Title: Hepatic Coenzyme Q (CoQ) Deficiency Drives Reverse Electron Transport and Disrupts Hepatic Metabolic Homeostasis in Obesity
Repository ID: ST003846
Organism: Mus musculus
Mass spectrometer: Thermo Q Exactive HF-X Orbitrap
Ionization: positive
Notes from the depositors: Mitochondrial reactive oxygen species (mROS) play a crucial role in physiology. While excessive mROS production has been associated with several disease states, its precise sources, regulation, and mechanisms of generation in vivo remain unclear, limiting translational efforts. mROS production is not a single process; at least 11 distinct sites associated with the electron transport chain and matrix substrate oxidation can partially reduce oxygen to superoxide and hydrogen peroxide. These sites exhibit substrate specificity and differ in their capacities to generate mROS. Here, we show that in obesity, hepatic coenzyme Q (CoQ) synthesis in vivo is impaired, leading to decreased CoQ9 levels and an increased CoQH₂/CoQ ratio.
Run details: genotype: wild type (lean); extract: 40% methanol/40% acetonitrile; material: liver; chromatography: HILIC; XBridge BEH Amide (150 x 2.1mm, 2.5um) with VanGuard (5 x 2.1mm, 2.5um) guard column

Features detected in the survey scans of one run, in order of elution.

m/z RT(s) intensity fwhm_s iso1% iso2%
863.635 76 6.5e4 11 - -
206.073 77 2.1e5 7 - -
191.044 77 1.5e5 7 - -
706.538 77 1.5e5 6 - -
254.076 77 1.5e5 7 - -
800.616 77 1.4e5 32 - -
141.010 77 1.4e5 7 - -
746.606 77 1.4e5 9 - -
854.626 77 1.4e5 10 - -
758.194 77 1.3e5 7 - -
744.591 77 1.2e5 6 - -
238.054 77 9.9e4 11 - -
848.616 77 8.4e4 12 - -
129.070 77 8.1e4 11 - -
828.611 78 1.3e5 22 58 -
322.052 78 1.1e5 11 - -
125.000 78 1.0e5 11 - -
724.528 78 7.4e4 22 - -
336.067 80 1.0e5 18 - -
857.541 80 7.0e4 15 - -
978.673 81 2.3e5 7 56 -
296.957 81 1.8e5 14 - -
200.997 81 1.8e5 13 - -
393.209 81 1.7e5 6 - -
274.975 81 1.7e5 6 - -
185.021 81 1.6e5 15 - -
199.039 81 1.6e5 27 - -
432.280 81 1.6e5 7 - -
864.622 81 1.3e5 18 - -
154.005 81 1.3e5 15 - -
316.002 81 1.0e5 13 - -
414.954 81 9.5e4 8 - -
164.053 81 7.4e4 10 - -
880.538 81 6.0e4 11 - -
248.063 82 2.2e5 14 - -
522.122 82 2.1e5 17 - -
214.954 82 2.1e5 10 - -
158.973 82 2.0e5 20 - -
422.762 82 1.9e5 17 - -
410.762 82 1.8e5 11 36 -
